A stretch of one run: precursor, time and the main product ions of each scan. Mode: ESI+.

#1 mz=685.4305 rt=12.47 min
large, > 30 %: 615.720, 616.725
medium, 5–30 %: 617.721
small, ≤ 5 %: 112.119, 137.109, 152.137, 163.130, 181.113, 211.176, 225.199, 236.136, 239.145, 241.138, 281.201, 292.234, 323.299, 325.280, 343.340, 385.319, 616.989, 683.565, 683.842

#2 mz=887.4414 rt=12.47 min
large, > 30 %: 227.036
medium, 5–30 %: 145.078, 159.026, 179.172, 217.002, 228.045, 295.046
small, ≤ 5 %: 91.019, 123.090, 163.133, 165.150, 181.147, 226.129, 249.204, 297.137, 307.272, 408.388, 438.353, 441.362, 453.427, 569.489, 571.463

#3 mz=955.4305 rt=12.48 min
large, > 30 %: 227.035
medium, 5–30 %: 121.152, 159.027, 211.167, 225.157, 226.868, 228.041, 229.036, 283.226, 295.261, 297.248, 308.346, 325.118, 349.347, 363.058, 369.309, 910.752

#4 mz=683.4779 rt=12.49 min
large, > 30 %: 615.711, 616.717
medium, 5–30 %: 91.012, 181.151, 617.726
small, ≤ 5 %: 109.105, 138.117, 162.124, 195.169, 250.220, 251.217, 253.226, 311.251, 323.169, 390.454, 495.451, 551.529, 607.607, 615.613, 616.789, 664.706, 681.831

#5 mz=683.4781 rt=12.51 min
large, > 30 %: 615.704, 616.706
medium, 5–30 %: 617.714
small, ≤ 5 %: 181.131, 195.171, 227.029, 237.195, 301.313, 323.255, 325.316, 551.527

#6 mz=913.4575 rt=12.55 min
large, > 30 %: 227.026
medium, 5–30 %: 159.018, 251.205, 295.035, 455.412
small, ≤ 5 %: 185.040, 189.111, 237.190, 249.205, 253.207, 295.207, 370.323, 486.425

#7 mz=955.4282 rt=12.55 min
large, > 30 %: 227.025
medium, 5–30 %: 159.021, 159.199, 198.040, 235.165, 239.206, 267.172, 269.051, 271.062, 291.255, 323.266, 360.223, 363.254, 435.345, 467.373, 848.996, 953.136

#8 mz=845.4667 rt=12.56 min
large, > 30 %: 159.015, 227.025
medium, 5–30 %: 91.010, 109.099, 160.031, 161.070, 191.100, 207.176, 221.193, 223.163, 229.028, 229.085, 298.124, 337.376, 339.402, 433.467, 461.309, 641.710, 665.717, 781.826

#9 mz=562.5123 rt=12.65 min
large, > 30 %: 121.100, 126.061, 149.102, 157.088, 179.152, 197.138, 199.111, 213.208, 238.166, 249.135, 266.273, 305.249, 311.266, 347.336, 351.262, 375.351, 398.261, 425.172, 426.427, 445.361, 559.668, 560.648

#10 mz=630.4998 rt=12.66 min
large, > 30 %: 562.657
medium, 5–30 %: 179.115, 349.275, 403.296, 560.644, 561.652, 563.612, 563.664, 564.605, 564.673
small, ≤ 5 %: 123.075, 124.078, 181.133, 216.222, 291.228, 299.058, 309.243, 370.281, 393.361, 486.397, 573.528, 612.641

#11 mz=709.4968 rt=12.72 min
large, > 30 %: 641.648, 642.651
medium, 5–30 %: 91.003, 295.204, 303.294, 495.375, 551.449, 552.456, 574.637, 607.519, 608.525, 643.662, 663.583
small, ≤ 5 %: 138.100, 223.155, 237.160, 351.253, 381.270, 413.275, 553.472, 575.652, 664.596

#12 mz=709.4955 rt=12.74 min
large, > 30 %: 641.638, 642.647
medium, 5–30 %: 551.433, 552.437, 574.618, 607.519, 643.657, 663.591
small, ≤ 5 %: 123.146, 181.118, 184.112, 209.117, 237.152, 249.195, 253.139, 253.183, 291.140, 305.258, 382.256, 503.414, 608.504, 608.531

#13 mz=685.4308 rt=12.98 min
large, > 30 %: 181.097, 195.115, 221.133, 295.179, 615.547, 616.538
medium, 5–30 %: 165.099, 223.104, 237.123, 281.154, 294.190, 326.156, 351.201, 353.199, 365.161, 379.241, 416.872, 429.307, 503.399, 557.548, 627.539, 682.498

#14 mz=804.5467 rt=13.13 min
large, > 30 %: 146.984, 184.074, 621.484, 745.481, 804.544
medium, 5–30 %: 86.102, 158.967, 163.152, 164.012, 164.994, 264.271, 309.126, 325.167, 400.046, 599.503, 621.338, 622.475, 623.482, 625.514, 667.525, 746.467, 747.479

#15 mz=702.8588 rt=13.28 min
large, > 30 %: 226.951
medium, 5–30 %: 158.967, 184.074, 294.938, 362.925
small, ≤ 5 %: 90.981, 430.918

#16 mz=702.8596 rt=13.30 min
large, > 30 %: 226.951
medium, 5–30 %: 158.968, 184.075, 227.960, 294.939, 362.927, 430.908
small, ≤ 5 %: 90.982, 228.949, 382.896

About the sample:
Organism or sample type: Mus musculus
Acquired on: maXis 4G
Study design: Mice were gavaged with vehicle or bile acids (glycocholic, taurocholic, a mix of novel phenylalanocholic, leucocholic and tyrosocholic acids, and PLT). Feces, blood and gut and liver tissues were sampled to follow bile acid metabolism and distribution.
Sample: extract: methanol-water (7:3); material: colon; treatment: PLT bile acid gavage
Data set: Bile acids gavage experiment
Keywords: bile acids, mice
